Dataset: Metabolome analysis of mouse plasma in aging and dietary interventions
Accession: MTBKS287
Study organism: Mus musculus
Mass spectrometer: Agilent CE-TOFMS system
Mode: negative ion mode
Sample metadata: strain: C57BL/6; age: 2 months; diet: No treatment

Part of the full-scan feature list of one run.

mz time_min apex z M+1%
61.573 4.91 1.6e3 - -
121.201 4.92 2.2e3 - -
121.175 4.93 2.4e3 - -
61.381 4.93 1.9e3 - -
60.428 4.94 4.4e3 - -
120.511 4.94 3.7e3 - -
60.754 4.94 2.9e3 - -
62.027 4.94 2.5e3 - -
64.990 4.96 1.4e3 - -
60.283 4.97 5.5e3 - -
60.799 4.97 2.9e3 - -
61.710 4.97 1.4e3 - -
121.804 4.97 1.3e3 - -
134.043 4.98 2.8e3 - -
123.993 4.98 1.9e3 - -
121.534 4.98 1.6e3 - -
682.030 4.98 1.5e3 - -
65.999 4.98 1.3e3 - -
72.996 4.98 1.3e3 - -
119.936 4.99 6.7e3 - -
92.335 4.99 3.3e3 - -
61.436 4.99 1.8e3 - -
60.446 5.00 4.4e3 - -
61.117 5.00 2.7e3 - -
119.866 5.01 7.8e3 - -
58.776 5.02 4.2e3 - -
61.481 5.02 1.7e3 - -
118.933 5.04 1.7e3 - -
682.021 5.04 1.4e3 - -
118.704 5.06 1.7e3 - -
60.374 5.07 4.8e3 - -
58.918 5.07 4.0e3 - -
61.308 5.07 2.0e3 - -
58.562 5.08 3.3e3 - -
121.175 5.10 2.4e3 - -
61.244 5.10 2.3e3 - -
122.041 5.11 2.6e3 - -
61.281 5.11 2.1e3 - -
61.527 5.11 1.7e3 - -
121.457 5.13 2.0e3 - -
123.993 5.13 1.8e3 - -
118.881 5.13 1.5e3 - -
91.034 5.14 1.6e3 - -
77.022 5.14 1.6e3 - -
58.780 5.17 4.1e3 - -
92.291 5.17 3.4e3 - -
92.313 5.17 3.1e3 - -
121.239 5.17 2.2e3 - -
121.355 5.17 1.9e3 - -
60.414 5.18 4.6e3 - -
118.211 5.18 2.0e3 - -
106.025 5.18 1.9e3 - -
58.704 5.19 4.1e3 - -
58.642 5.20 4.0e3 - -
118.375 5.22 2.0e3 - -
682.021 5.22 1.5e3 - -
60.822 5.25 3.0e3 - -
61.153 5.25 2.4e3 - -
118.603 5.25 1.8e3 - -
344.976 5.25 1.4e3 - -
60.364 5.27 5.0e3 - -
120.485 5.27 3.9e3 - -
61.559 5.27 1.7e3 - -
61.094 5.28 3.1e3 - -
120.817 5.28 2.6e3 - -
118.236 5.28 2.0e3 - -
92.548 5.28 1.8e3 - -
106.021 5.28 1.7e3 - -
121.618 5.28 1.6e3 - -
59.918 5.29 7.8e3 - -
60.505 5.29 3.9e3 - -
60.586 5.29 3.5e3 - -
60.921 5.29 2.5e3 - -
121.355 5.29 1.9e3 - -
122.040 5.32 2.7e3 - -
60.396 5.33 4.7e3 - -
91.037 5.33 1.8e3 - -
60.184 5.35 6.6e3 - -
61.605 5.35 1.6e3 - -
92.313 5.36 3.3e3 - -
60.935 5.36 2.4e3 - -
118.318 5.36 2.0e3 - -
121.560 5.36 1.6e3 - -
92.346 5.37 3.0e3 - -
106.025 5.37 2.0e3 - -
121.932 5.37 1.4e3 - -
118.451 5.38 1.8e3 - -
58.789 5.39 4.1e3 - -
60.953 5.40 2.5e3 - -
58.713 5.42 4.0e3 - -
62.031 5.42 2.4e3 - -
121.278 5.42 2.1e3 - -
61.664 5.42 1.6e3 - -
121.778 5.42 1.4e3 - -
60.166 5.43 6.8e3 - -
120.434 5.43 4.3e3 - -
120.759 5.43 3.1e3 - -
106.021 5.43 1.8e3 - -
61.527 5.43 1.7e3 - -
134.047 5.45 2.5e3 - -
75.980 5.45 2.1e3 - -
58.937 5.47 4.4e3 - -
121.804 5.47 1.4e3 - -
118.387 5.48 1.9e3 - -
121.586 5.48 1.6e3 - -
94.991 5.48 1.5e3 - -
60.582 5.50 3.6e3 - -
60.242 5.51 5.8e3 - -
60.269 5.51 5.4e3 - -
123.993 5.51 2.1e3 - -
118.578 5.51 1.8e3 - -
61.089 5.52 3.1e3 - -
60.944 5.52 2.7e3 - -
122.035 5.52 2.6e3 - -
118.964 5.55 1.7e3 - -
61.678 5.55 1.5e3 - -
89.024 5.55 1.3e3 - -
60.184 5.56 6.8e3 - -
92.190 5.56 4.7e3 - -
61.865 5.56 1.4e3 - -
60.373 5.57 4.7e3 - -
92.218 5.57 4.3e3 - -
61.395 5.58 1.9e3 - -
682.029 5.58 1.5e3 - -
120.434 5.59 4.3e3 - -
60.700 5.60 3.1e3 - -
194.988 5.61 2.6e3 - -
60.872 5.61 2.6e3 - -
121.444 5.61 1.9e3 - -
72.995 5.61 1.4e3 - -
124.035 5.62 2.7e3 - -
92.313 5.63 3.6e3 - -
92.509 5.63 2.0e3 - -
106.021 5.63 1.9e3 - -
121.322 5.65 2.2e3 - -
60.184 5.66 6.8e3 - -
60.563 5.67 3.8e3 - -
120.868 5.67 2.5e3 - -
123.989 5.67 1.9e3 - -
96.973 5.67 1.6e3 - -
141.018 5.68 1.3e3 - -
60.288 5.69 5.4e3 - -
120.536 5.69 3.5e3 - -
120.574 5.70 3.3e3 - -
60.835 5.70 2.7e3 - -
120.172 5.71 7.3e3 - -
118.932 5.71 1.8e3 - -
61.691 5.71 1.5e3 - -
120.875 5.72 2.6e3 - -
120.268 5.73 5.3e3 - -
60.464 5.73 4.3e3 - -
121.778 5.73 1.4e3 - -
60.202 5.75 6.3e3 - -
61.112 5.75 2.6e3 - -
194.984 5.75 2.5e3 - -
120.932 5.75 2.5e3 - -
118.939 5.75 1.7e3 - -
118.387 5.76 1.8e3 - -
92.637 5.76 1.6e3 - -
94.995 5.76 1.4e3 - -
61.883 5.76 1.4e3 - -
59.954 5.78 7.2e3 - -
61.089 5.78 3.0e3 - -
120.740 5.78 2.8e3 - -
106.025 5.80 2.1e3 - -
61.637 5.80 1.7e3 - -
61.655 5.80 1.5e3 - -
121.534 5.81 1.6e3 - -
58.900 5.82 4.1e3 - -
60.600 5.82 3.6e3 - -
118.882 5.84 1.7e3 - -
91.037 5.84 1.6e3 - -
73.030 5.84 1.5e3 - -
344.983 5.86 1.3e3 - -
121.188 5.87 2.3e3 - -
60.872 5.88 2.5e3 - -
60.532 5.90 3.8e3 - -
121.252 5.90 2.1e3 - -
61.244 5.90 2.1e3 - -
120.395 5.91 4.3e3 - -
121.457 5.91 1.8e3 - -
118.097 5.91 1.8e3 - -
118.084 5.92 1.9e3 - -
61.417 5.92 1.8e3 - -
60.509 5.95 3.9e3 - -
120.613 5.96 3.3e3 - -
61.952 5.96 1.4e3 - -
60.184 5.97 6.3e3 - -
118.907 5.97 1.5e3 - -
58.941 5.99 4.5e3 - -
58.625 6.00 3.8e3 - -
92.336 6.00 3.0e3 - -
92.224 6.01 4.3e3 - -
120.440 6.01 4.0e3 - -
61.527 6.01 1.7e3 - -
118.621 6.01 1.6e3 - -
61.568 6.02 1.7e3 - -
120.319 6.04 4.8e3 - -
294.988 6.07 1.7e3 - -
61.554 6.07 1.7e3 - -
